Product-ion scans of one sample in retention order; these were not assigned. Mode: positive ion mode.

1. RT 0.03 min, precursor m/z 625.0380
622.029 100
623.032 19
540.006 11
477.990 4
558.017 3
475.995 2
393.972 2
455.987 2
413.979 2
541.010 1
415.974 1
331.956 1

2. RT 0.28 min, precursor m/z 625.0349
622.029 100
623.032 19
540.006 11
477.989 4
558.017 4
475.994 3
393.972 2
455.988 2
541.010 1
413.978 1
415.973 1
331.955 1

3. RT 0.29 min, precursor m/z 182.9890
97.974 100
113.969 68
131.978 34
118.948 19
136.957 13
141.964 10
115.984 9
116.976 8
159.974 8
56.950 6
72.944 5
114.971 5
100.935 4
128.944 4

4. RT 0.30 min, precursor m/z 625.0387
622.029 100
623.032 19
540.006 11
477.990 4
558.016 4
475.994 2
393.971 2
455.988 2
413.978 2
415.974 1
541.010 1
331.956 1

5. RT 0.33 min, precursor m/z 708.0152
191.079 100
322.889 49
390.876 28
219.084 26
226.954 25
300.895 24
368.882 23
458.805 21
602.019 20
254.902 19
498.804 18
458.863 17
158.968 16
526.847 16

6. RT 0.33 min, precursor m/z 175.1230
70.072 100
130.103 32
116.074 15
172.956 11
175.124 8
118.924 8
158.098 7
136.936 6
71.076 5
112.091 5
71.055 3
156.980 3
68.055 3
98.065 3

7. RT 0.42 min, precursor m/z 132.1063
86.102 100
84.049 14
69.076 12
87.107 11
86.067 7
84.086 7
117.058 5
103.061 5
105.050 5
77.045 5

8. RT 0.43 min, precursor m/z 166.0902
120.086 100
103.059 70
105.050 13
121.089 9
91.060 7
93.075 6
104.062 6
79.060 4
95.054 3
77.045 3
107.054 2
119.078 2
102.052 1
118.070 1

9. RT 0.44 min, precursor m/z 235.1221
110.077 100
235.123 50
162.107 13
207.127 9
217.111 7
82.058 7
70.073 6
154.079 6
166.065 5
129.107 4
83.066 4
84.086 4
138.070 4
111.077 3

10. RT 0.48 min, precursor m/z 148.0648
84.051 100
84.086 33
61.017 19
102.059 9
104.059 6
103.059 5
85.035 5
105.005 4
74.030 4

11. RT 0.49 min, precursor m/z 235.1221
110.076 100
235.122 68
162.107 16
207.126 8
82.058 8
166.064 7
111.080 7
217.109 6
83.068 6
129.106 5
121.044 4
149.076 4
84.050 4
154.079 4

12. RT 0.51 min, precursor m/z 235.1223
110.076 100
235.123 54
217.112 12
162.108 12
82.059 11
70.071 8
207.129 8
93.051 7
83.067 6
154.078 4
84.086 4
149.076 4
129.109 4
81.051 3

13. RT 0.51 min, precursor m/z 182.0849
91.060 100
136.081 91
119.054 53
123.049 49
95.054 41
110.077 26
107.054 24
137.084 9
105.049 9
174.989 7
118.070 7
96.056 6
147.047 6
84.087 6

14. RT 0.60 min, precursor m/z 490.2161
203.106 100
217.084 53
129.106 20
189.091 19
70.073 16
245.080 16
148.065 14
204.111 14
217.124 14
171.080 13
164.934 11
86.101 11
231.102 11
244.131 9

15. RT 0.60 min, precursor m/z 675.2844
332.147 100
244.134 49
245.080 23
333.151 15
235.093 14
185.095 12
504.249 11
157.100 9
245.137 9
217.086 8
314.137 7
261.125 6
344.151 6
147.079 6

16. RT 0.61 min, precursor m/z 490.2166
203.107 100
217.085 51
129.106 31
189.091 20
86.103 16
217.129 16
244.130 16
70.072 14
102.060 14
245.079 14
148.065 13
341.187 13
141.108 11
133.068 11

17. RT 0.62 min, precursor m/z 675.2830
332.147 100
244.131 49
245.080 21
333.152 19
235.096 17
185.096 17
504.250 12
344.151 7
147.117 7
245.135 6
217.082 6
233.131 6
157.104 6
453.200 5

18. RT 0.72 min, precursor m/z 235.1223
110.076 100
235.123 53
162.107 12
217.112 8
82.058 8
70.072 7
83.066 6
111.080 6
166.063 5
154.077 5
207.127 5
81.051 4
121.045 3
149.074 3

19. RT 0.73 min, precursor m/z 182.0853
91.060 100
136.080 90
119.054 63
123.049 55
95.054 46
107.054 19
92.062 8
97.973 8
105.048 7
113.967 7
110.076 6
120.059 6
147.049 6
118.069 6

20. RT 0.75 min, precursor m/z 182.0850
91.060 100
136.080 55
119.053 53
123.049 44
95.054 38
105.050 14
107.054 13
92.062 9
147.049 7
118.070 7
120.056 6
110.075 6
137.083 6
77.045 5

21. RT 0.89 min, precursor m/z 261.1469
86.102 100
84.050 33
110.076 19
129.107 15
130.053 13
128.051 12
110.040 11
148.065 11
84.085 10
69.076 9
132.107 9
136.080 7
102.062 6
87.105 5

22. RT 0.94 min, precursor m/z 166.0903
120.085 100
103.059 80
105.049 11
121.089 11
93.075 7
91.060 7
104.062 6
95.055 4
79.060 4
77.045 4
119.077 3
107.054 2
118.070 2
106.053 1

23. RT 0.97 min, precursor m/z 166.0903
120.085 100
103.059 78
105.050 11
121.088 10
91.060 8
104.062 7
93.075 7
95.054 5
79.060 4
77.044 4
119.077 2
107.054 2
102.052 2
118.070 2

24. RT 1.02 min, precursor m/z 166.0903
120.085 100
103.059 76
105.049 11
121.089 9
91.060 8
104.063 7
93.075 6
95.055 5
79.060 5
77.045 4
107.054 2
119.077 2
118.070 2
102.052 1

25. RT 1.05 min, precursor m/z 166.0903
120.085 100
103.059 74
105.050 11
121.089 9
91.060 8
93.075 7
104.063 7
79.060 5
77.045 4
95.054 4
107.054 2
119.078 2
118.070 1
102.052 1

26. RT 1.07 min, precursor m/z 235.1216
110.076 100
235.122 47
84.085 18
83.066 12
162.108 11
166.065 10
129.106 9
217.114 9
93.050 8
70.073 8
82.058 8
207.125 7
81.053 6
137.076 6

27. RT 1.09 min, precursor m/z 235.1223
110.077 100
235.121 58
129.108 13
162.105 11
70.070 10
207.127 9
190.098 8
82.059 8
83.066 7
84.088 7
86.101 6
111.079 6
211.949 6
149.076 6

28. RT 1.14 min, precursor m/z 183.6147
110.076 100
113.970 22
97.973 20
83.066 20
93.050 18
136.081 17
95.054 16
119.054 16
91.062 13
86.102 13
131.980 11
136.956 11
118.946 10
123.048 7

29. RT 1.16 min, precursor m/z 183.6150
110.077 100
91.059 30
97.974 29
83.066 24
93.051 18
119.054 17
113.968 14
118.948 11
136.080 11
131.979 10
86.101 9
123.048 8
116.976 8
136.956 7

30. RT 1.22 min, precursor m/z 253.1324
195.117 100
110.076 28
167.122 27
125.075 22
84.087 20
194.130 11
98.066 9
129.107 8
154.080 7
82.061 6
93.051 6
130.051 5

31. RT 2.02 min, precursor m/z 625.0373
622.029 100
623.032 19
540.006 10
477.990 4
558.016 4
475.994 2
393.972 2
455.988 2
541.008 1
413.978 1
415.974 1

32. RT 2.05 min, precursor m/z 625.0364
622.029 100
623.032 18
540.006 11
477.990 4
558.017 4
475.994 2
393.972 2
455.988 2
413.977 2
541.009 1
415.974 1

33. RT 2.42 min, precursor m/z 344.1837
199.112 100
229.120 68
70.072 64
183.116 46
227.105 36
118.091 14
102.060 10
201.127 8
200.114 8
129.106 7
84.049 7
230.122 7
72.088 6
152.063 6

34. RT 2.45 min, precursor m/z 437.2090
203.107 100
136.080 71
156.080 57
110.076 32
207.117 28
70.071 17
86.102 12
204.109 12
188.075 11
157.135 8
185.095 7
129.105 7
137.083 6
185.127 6

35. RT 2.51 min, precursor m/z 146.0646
91.059 100
118.069 96
117.062 94
144.085 41
143.077 36
115.058 28
92.064 8
89.044 8
146.061 7
142.069 7
116.063 7
119.073 6
105.049 5

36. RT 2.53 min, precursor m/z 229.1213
84.050 100
72.087 36
183.117 32
116.077 27
141.108 24
86.102 22
110.077 19
118.092 10
139.099 9
113.113 9
138.096 8
70.071 7
84.086 7
181.103 7

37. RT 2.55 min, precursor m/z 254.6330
110.077 100
84.050 21
84.088 17
129.109 17
120.085 15
70.071 12
93.050 7
231.128 7
86.102 6
195.119 5
83.064 5
209.103 5
156.079 5
70.037 5

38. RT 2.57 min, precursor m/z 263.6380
110.076 100
84.050 29
227.117 16
86.102 12
111.079 8
143.123 6
84.087 6
83.065 5
178.138 5
166.065 4
120.086 4
181.111 4
136.082 4
102.060 4

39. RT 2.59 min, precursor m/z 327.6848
110.076 100
84.087 48
227.117 24
129.107 15
86.102 10
156.082 7
209.108 5
298.142 5
111.079 5
166.065 5
181.112 4
102.060 4
187.074 4
143.121 3

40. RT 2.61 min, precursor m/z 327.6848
110.076 100
84.087 53
227.117 23
86.102 15
129.107 13
209.107 6
166.065 6
84.050 5
111.079 5
298.143 5
156.081 4
213.127 4
181.114 4
241.123 3

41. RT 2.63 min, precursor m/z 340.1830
110.076 100
155.097 48
266.128 44
323.149 33
70.071 30
305.138 27
288.112 25
249.101 24
130.055 17
147.081 17
244.133 12
227.106 10
86.103 8
111.079 8

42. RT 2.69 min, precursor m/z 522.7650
332.147 100
86.102 67
148.065 53
235.095 53
129.107 52
240.138 37
242.153 36
157.102 34
185.095 31
373.174 29
131.122 29
472.243 28
70.071 28
84.087 28

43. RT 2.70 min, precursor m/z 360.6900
110.076 100
129.106 77
116.075 43
84.087 26
176.123 22
226.122 19
84.050 17
86.102 17
70.072 16
156.081 15
166.065 14
235.123 12
251.155 11
181.065 9

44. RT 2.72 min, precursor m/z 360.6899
129.106 100
110.076 90
116.075 38
84.087 34
70.071 22
84.051 21
176.123 20
86.102 20
156.082 18
166.065 17
235.124 13
226.124 12
223.161 10
244.134 9

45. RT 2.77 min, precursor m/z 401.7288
244.132 100
147.080 77
84.087 76
70.072 74
129.107 74
136.079 71
299.210 55
130.054 50
181.138 44
233.131 39
281.199 30
229.158 24
227.107 22
396.264 22

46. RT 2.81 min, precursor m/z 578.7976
217.122 100
314.174 66
266.128 26
363.181 25
235.123 22
229.158 20
70.072 20
315.176 19
110.076 16
218.126 14
226.122 11
428.218 10
129.107 10
578.800 10

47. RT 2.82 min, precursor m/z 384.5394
110.076 100
70.072 62
266.127 61
155.094 53
183.153 52
215.142 46
259.139 31
286.179 27
127.092 27
363.180 26
235.121 22
101.076 21
249.102 20
84.050 19

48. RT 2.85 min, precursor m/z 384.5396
110.076 100
266.128 55
155.096 52
70.072 44
215.142 27
259.139 26
363.180 24
235.122 21
101.076 19
207.128 18
127.092 18
84.051 16
249.101 16
183.153 16

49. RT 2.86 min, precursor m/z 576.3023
314.173 100
217.122 71
363.180 34
266.128 34
235.122 27
110.076 22
155.097 19
315.172 17
573.315 14
419.723 12
428.215 12
259.138 12
500.236 12
70.071 11

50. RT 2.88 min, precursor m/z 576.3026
314.173 100
217.122 74
266.128 37
363.180 35
235.122 26
155.096 22
428.215 19
315.170 17
110.076 15
500.238 14
419.724 14
573.317 12
70.071 11
259.137 10

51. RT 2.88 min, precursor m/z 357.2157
129.107 100
226.122 78
84.051 71
84.087 66
115.091 60
86.102 60
70.071 40
130.055 39
198.126 34
148.066 29
120.086 26
102.060 24
110.075 23
197.131 22

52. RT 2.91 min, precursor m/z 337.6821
244.132 100
143.122 85
147.081 80
233.132 62
70.072 54
130.054 46
136.080 45
72.087 32
227.106 25
261.126 13
245.135 12
171.117 11
84.050 11
129.108 7

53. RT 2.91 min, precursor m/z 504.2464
244.133 100
110.076 43
147.081 39
129.108 33
102.060 33
70.071 32
197.131 32
86.102 29
148.065 24
201.126 23
245.119 23
241.085 20
259.097 17
225.126 16

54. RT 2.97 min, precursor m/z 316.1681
272.138 100
200.154 34
183.128 22
70.071 20
213.091 19
112.093 18
273.142 15
227.116 14
255.113 11
142.091 9
130.055 9
195.080 8
84.050 8
157.113 7

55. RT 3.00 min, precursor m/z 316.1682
272.138 100
200.154 36
70.072 28
129.107 23
183.128 20
273.141 18
155.123 18
213.089 16
227.117 16
110.076 15
112.091 15
255.113 15
84.087 14
120.084 12

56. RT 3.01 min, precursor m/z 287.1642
214.133 100
186.139 73
70.071 67
116.075 55
169.113 44
127.091 43
112.092 41
120.085 25
155.087 21
113.077 17
197.107 17
110.075 16
215.139 12
157.113 11

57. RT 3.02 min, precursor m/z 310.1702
244.169 100
147.117 60
70.072 54
120.086 40
217.137 35
129.107 34
130.091 31
84.086 30
104.058 30
300.175 15
245.133 14
245.169 14
110.078 13
218.141 10

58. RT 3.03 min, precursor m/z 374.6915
244.169 100
167.086 95
185.095 43
147.118 35
217.136 28
70.071 24
129.107 21
233.099 20
130.090 17
120.086 16
243.091 15
226.158 13
84.050 13
84.086 13

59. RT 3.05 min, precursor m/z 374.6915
167.086 100
244.169 99
147.117 43
185.096 42
217.137 36
243.091 27
70.072 26
129.107 21
233.098 18
120.086 18
130.091 17
226.158 16
84.087 16
104.057 16

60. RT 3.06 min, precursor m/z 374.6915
244.169 100
167.086 94
185.096 42
147.117 41
217.137 33
70.072 26
130.091 21
129.107 21
120.086 19
233.099 17
104.058 16
245.171 14
226.159 14
102.061 12

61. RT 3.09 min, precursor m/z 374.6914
244.169 100
167.086 92
147.117 45
185.096 45
217.137 34
70.072 27
130.091 21
129.107 19
233.099 19
120.086 15
245.172 14
104.058 14
226.158 12
84.050 11

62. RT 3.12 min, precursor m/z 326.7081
244.132 100
147.081 81
169.138 73
70.072 68
185.169 59
130.054 53
86.102 42
213.163 33
227.106 33
72.087 30
197.132 18
183.153 14
245.135 12
211.148 10

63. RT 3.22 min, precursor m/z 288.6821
110.076 100
223.158 47
178.138 44
116.075 24
70.072 19
251.153 17
111.078 8
138.071 7
224.161 6
179.140 6
86.102 6
206.133 5
95.065 5
181.112 3

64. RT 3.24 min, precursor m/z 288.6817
110.076 100
223.159 50
178.138 41
116.075 25
251.154 20
70.071 15
111.079 7
179.141 6
86.102 6
224.162 6
206.132 5
138.071 4
95.065 4
252.157 3

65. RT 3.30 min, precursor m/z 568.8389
230.117 100
226.122 31
468.246 31
339.206 18
213.091 16
231.119 14
70.072 11
469.252 9
129.107 8
133.066 8
198.128 7
86.102 5
243.139 5
440.250 4

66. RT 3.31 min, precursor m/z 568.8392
230.117 100
468.246 31
226.122 30
339.206 17
213.090 15
70.072 10
231.121 10
129.107 8
469.250 7
133.065 6
198.128 5
243.139 5
86.102 5
440.255 4

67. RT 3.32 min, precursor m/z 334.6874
201.127 100
70.071 54
229.159 52
167.086 51
156.107 50
86.103 41
110.076 39
212.107 38
184.111 27
141.106 26
309.148 20
195.081 19
125.075 15
239.142 15

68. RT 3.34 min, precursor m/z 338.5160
110.076 100
244.170 41
147.117 27
129.107 26
70.072 21
84.087 18
120.085 16
130.091 15
217.137 12
266.164 10
155.097 7
111.079 7
248.154 6
249.137 6

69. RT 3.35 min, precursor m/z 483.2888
215.143 100
70.072 30
183.154 29
211.148 22
308.200 17
86.102 14
409.249 13
216.146 10
195.117 10
129.108 9
294.185 8
312.196 7
391.236 7
229.159 6

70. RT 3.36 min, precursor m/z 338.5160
110.076 100
244.169 42
147.117 25
70.072 23
129.107 23
84.087 20
130.091 16
120.085 16
217.137 15
266.164 11
155.097 8
111.079 7
226.158 6
139.128 6

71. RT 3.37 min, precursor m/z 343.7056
214.134 100
70.072 63
169.112 53
186.139 34
229.158 34
112.092 33
197.107 31
155.086 28
127.091 19
217.137 15
157.113 15
311.185 14
120.086 13
215.135 10

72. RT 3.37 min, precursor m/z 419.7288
155.086 100
230.117 81
217.137 57
70.072 54
183.153 51
337.227 40
245.131 35
213.091 28
399.204 26
252.138 24
240.174 20
127.091 19
133.064 12
365.220 12

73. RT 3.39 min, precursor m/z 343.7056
214.134 100
70.072 68
169.113 58
112.092 41
186.139 37
197.107 32
229.158 31
155.086 31
127.091 24
157.112 18
217.137 18
120.085 14
311.186 13
215.137 11

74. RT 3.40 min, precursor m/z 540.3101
215.143 100
200.143 74
155.122 22
308.200 17
86.102 16
409.247 14
183.117 14
211.147 13
70.071 12
537.306 12
216.145 11
141.107 11
228.137 10
183.153 10

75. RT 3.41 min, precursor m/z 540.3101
215.143 100
200.143 65
155.123 19
86.102 18
70.072 18
308.200 16
183.154 15
183.117 14
537.305 13
211.148 13
409.247 13
216.146 12
141.107 11
228.138 10

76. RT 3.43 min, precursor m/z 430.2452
216.127 100
159.070 38
115.043 14
123.122 14
217.130 13
430.245 9
110.076 8
70.072 7
242.144 7
129.107 6
102.097 6
99.049 5
263.142 5
176.095 4

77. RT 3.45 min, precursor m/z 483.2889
215.143 100
183.152 29
86.102 26
211.148 26
308.199 21
70.072 20
110.077 11
391.237 9
409.247 9
316.186 9
129.108 8
229.156 8
312.196 8
116.075 8

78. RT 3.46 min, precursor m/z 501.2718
136.080 100
215.143 97
70.071 58
230.117 51
229.159 45
129.108 42
197.133 38
155.087 37
292.133 36
173.133 35
116.075 34
86.101 33
169.139 31
226.122 30

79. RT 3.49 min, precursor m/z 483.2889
215.143 100
183.154 33
211.149 26
86.103 23
70.072 22
308.202 14
216.147 12
129.106 11
98.065 10
110.077 10
426.273 10
120.084 9
409.254 8
84.087 8

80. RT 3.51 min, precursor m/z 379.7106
217.137 100
70.071 61
72.087 43
245.132 40
120.086 39
199.112 37
227.106 34
143.123 32
171.116 30
268.169 28
183.117 21
229.122 20
118.091 17
102.060 16

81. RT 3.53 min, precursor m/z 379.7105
217.137 100
70.072 47
245.132 46
199.111 37
143.122 34
120.085 33
72.087 32
227.105 29
268.167 24
171.118 24
229.121 21
183.117 20
344.186 18
169.101 16

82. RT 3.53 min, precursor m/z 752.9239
344.184 100
215.142 87
588.304 30
340.164 29
453.247 28
227.106 26
653.364 25
217.137 19
638.352 19
226.122 18
245.132 14
751.369 11
316.188 11
70.072 11

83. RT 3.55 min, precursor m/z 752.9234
215.143 100
344.184 41
340.164 31
453.248 27
653.363 23
638.351 20
229.159 19
226.123 18
316.189 14
588.303 13
216.145 13
635.352 12
227.107 11
230.116 11

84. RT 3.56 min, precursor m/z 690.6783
229.158 100
428.216 67
251.154 41
223.159 39
331.164 35
211.148 32
120.086 26
226.120 24
439.294 23
429.217 22
183.154 20
269.108 17
485.243 16
249.102 15

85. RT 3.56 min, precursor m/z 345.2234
110.076 100
223.159 72
251.154 63
178.137 40
70.072 24
116.076 19
229.157 18
166.065 16
234.127 11
224.163 11
183.154 10
138.070 9
252.155 9
111.079 8

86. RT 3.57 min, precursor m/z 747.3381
747.339 100
244.169 94
357.114 31
245.170 10
70.071 10
147.117 10
226.158 9
358.118 9
232.067 6
229.159 6
329.118 5
129.107 5
260.062 4
504.177 4

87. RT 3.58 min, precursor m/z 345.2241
110.077 100
223.159 71
251.154 54
178.138 37
70.072 32
166.065 20
116.075 17
229.159 15
86.102 10
224.163 10
138.071 9
234.127 8
183.155 7
206.130 7

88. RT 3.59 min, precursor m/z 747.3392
747.340 100
244.168 89
357.114 29
245.172 12
226.159 12
70.071 10
147.116 9
215.142 9
229.156 8
488.291 7
245.129 6
211.149 6
86.102 6
129.106 5

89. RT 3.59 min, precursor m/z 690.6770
229.158 100
428.214 46
251.153 34
223.159 21
331.165 19
439.294 18
120.085 15
215.144 15
230.161 15
269.109 13
217.088 13
211.148 12
70.071 10
110.076 10

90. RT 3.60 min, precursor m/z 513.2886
245.118 100
342.184 39
455.268 36
171.153 31
217.137 23
120.085 23
427.273 18
70.072 15
472.293 14
195.116 13
246.122 13
358.215 11
456.270 11
199.148 10

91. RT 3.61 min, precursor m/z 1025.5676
827.431 100
1025.567 73
828.434 47
781.462 42
583.325 32
782.465 20
829.436 12
584.328 11
455.267 9
653.403 8
342.184 8
373.175 6
245.117 6
783.468 4

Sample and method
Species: Staphylococcus aureus
Acquired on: maXis
Preparation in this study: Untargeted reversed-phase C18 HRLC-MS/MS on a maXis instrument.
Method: RP-C18 untargeted HRLC-MS/MS, maXis
Medium: CA-MHB
Data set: UCSD U01 iARM Set01 COM01 CA-MHB Metabolomics Untargeted RP-C18
Accession: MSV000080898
